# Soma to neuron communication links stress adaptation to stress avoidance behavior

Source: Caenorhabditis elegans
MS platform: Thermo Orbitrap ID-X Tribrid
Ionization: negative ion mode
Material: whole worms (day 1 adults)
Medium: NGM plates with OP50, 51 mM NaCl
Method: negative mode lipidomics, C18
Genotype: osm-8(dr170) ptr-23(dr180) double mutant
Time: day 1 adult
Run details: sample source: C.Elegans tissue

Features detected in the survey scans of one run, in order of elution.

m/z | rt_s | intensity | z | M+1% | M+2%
411.2383 | 682 | 4.1e4 | - | - | -
545.3327 | 682 | 4.1e4 | - | - | -
258.1426 | 683 | 4.6e4 | - | - | -
924.5933 | 685 | 2.5e5 | 1 | 55 | -
845.5659 | 685 | 5.1e4 | 1 | 79 | -
346.1585 | 685 | 5.0e4 | - | - | -
420.2316 | 685 | 4.8e4 | - | - | -
471.3323 | 685 | 4.2e4 | - | - | -
792.5538 | 686 | 1.1e5 | 1 | 66 | -
886.5778 | 686 | 8.5e4 | - | - | -
770.5331 | 686 | 8.5e4 | - | - | -
757.5014 | 686 | 6.5e4 | - | - | -
383.3162 | 686 | 4.0e4 | - | - | -
399.2021 | 688 | 1.3e5 | - | - | -
881.6093 | 688 | 1.1e5 | 1 | 35 | -
587.4890 | 688 | 8.9e4 | - | - | -
770.4945 | 688 | 4.4e4 | - | - | -
353.3421 | 689 | 2.7e5 | - | - | -
289.9981 | 689 | 4.0e4 | - | - | -
617.3537 | 689 | 3.9e4 | - | - | -
804.5535 | 691 | 2.2e5 | 1 | 58 | -
808.5487 | 691 | 1.5e5 | - | - | -
758.5328 | 691 | 8.5e4 | - | - | -
323.1497 | 691 | 5.0e4 | - | - | -
457.3167 | 691 | 4.9e4 | - | - | -
295.1550 | 691 | 3.9e4 | - | - | -
824.5435 | 692 | 9.6e4 | 1 | 64 | -
790.5382 | 694 | 8.6e4 | 1 | 52 | 34
819.5503 | 694 | 6.2e4 | - | - | -
521.2601 | 694 | 4.9e4 | - | - | -
802.5594 | 696 | 1.1e5 | 1 | 47 | -
1485.0724 | 696 | 6.5e4 | - | - | -
808.5112 | 696 | 5.5e4 | - | - | -
416.2002 | 696 | 4.3e4 | - | - | -
898.5778 | 697 | 3.3e5 | 1 | 44 | 14
655.5512 | 697 | 1.6e5 | 1 | 48 | -
289.9925 | 697 | 4.6e4 | - | - | -
491.2130 | 697 | 4.0e4 | - | - | -
774.5280 | 699 | 9.1e4 | - | - | -
788.5888 | 700 | 7.6e4 | - | - | -
748.5276 | 700 | 6.0e4 | - | - | -
820.5102 | 700 | 5.6e4 | - | - | -
483.3323 | 700 | 4.3e4 | - | - | -
725.5120 | 702 | 9.5e4 | - | - | -
349.1864 | 702 | 4.4e4 | - | - | -
773.5324 | 702 | 4.3e4 | - | - | -
660.5416 | 703 | 1.6e5 | 1 | 37 | -
936.5935 | 703 | 1.1e5 | 1 | 52 | -
782.5331 | 703 | 6.6e4 | - | - | -
415.1605 | 703 | 5.2e4 | - | - | -
331.2124 | 703 | 4.9e4 | - | - | -
577.2862 | 703 | 4.9e4 | - | - | -
645.4732 | 705 | 1.8e5 | 1 | 40 | -
643.5515 | 705 | 1.6e5 | 1 | 40 | -
689.4949 | 705 | 1.4e5 | - | - | -
719.5821 | 705 | 9.4e4 | - | - | -
687.4961 | 705 | 8.5e4 | - | - | -
509.4571 | 705 | 7.2e4 | - | - | -
725.5934 | 705 | 5.4e4 | - | - | -
503.2128 | 705 | 4.6e4 | - | - | -
345.1187 | 705 | 4.2e4 | - | - | -
614.5365 | 706 | 8.4e4 | - | - | -
479.2493 | 706 | 5.2e4 | - | - | -
573.3278 | 706 | 5.2e4 | - | - | -
373.2593 | 706 | 4.9e4 | - | - | -
467.3374 | 706 | 4.4e4 | - | - | -
301.0928 | 706 | 4.3e4 | - | - | -
509.2599 | 706 | 3.9e4 | - | - | -
768.5540 | 708 | 3.2e5 | 1 | 46 | 12
257.2120 | 708 | 4.5e4 | - | - | -
563.2709 | 708 | 4.5e4 | - | - | -
513.3429 | 708 | 3.9e4 | - | - | -
657.5311 | 709 | 1.8e5 | 1 | 32 | -
733.5618 | 709 | 6.3e4 | - | - | -
369.2279 | 709 | 5.0e4 | - | - | -
453.3582 | 709 | 4.6e4 | - | - | -
411.2747 | 709 | 4.4e4 | - | - | -
448.2266 | 709 | 3.9e4 | - | - | -
797.6033 | 711 | 1.3e5 | 1 | 56 | -
730.5382 | 711 | 6.9e4 | - | - | -
302.1324 | 711 | 4.1e4 | - | - | -
529.4470 | 712 | 1.7e5 | 1 | 37 | -
811.5689 | 712 | 7.2e4 | - | - | -
453.3945 | 712 | 6.0e4 | - | - | -
388.2054 | 712 | 5.5e4 | - | - | -
894.6256 | 714 | 1.4e5 | - | - | -
762.5290 | 714 | 8.6e4 | - | - | -
814.5943 | 714 | 7.3e4 | - | - | -
360.1741 | 714 | 6.6e4 | - | - | -
948.5934 | 714 | 4.8e4 | - | - | -
253.1807 | 714 | 4.0e4 | - | - | -
429.3218 | 715 | 4.3e4 | - | - | -
284.1219 | 715 | 4.3e4 | - | - | -
471.3323 | 715 | 4.2e4 | - | - | -
761.5327 | 717 | 1.0e5 | - | - | -
709.5045 | 717 | 5.8e4 | - | - | -
280.2362 | 717 | 5.3e4 | - | - | -
431.2646 | 718 | 5.7e4 | - | - | -
485.2753 | 718 | 5.6e4 | - | - | -
331.2125 | 718 | 4.8e4 | - | - | -
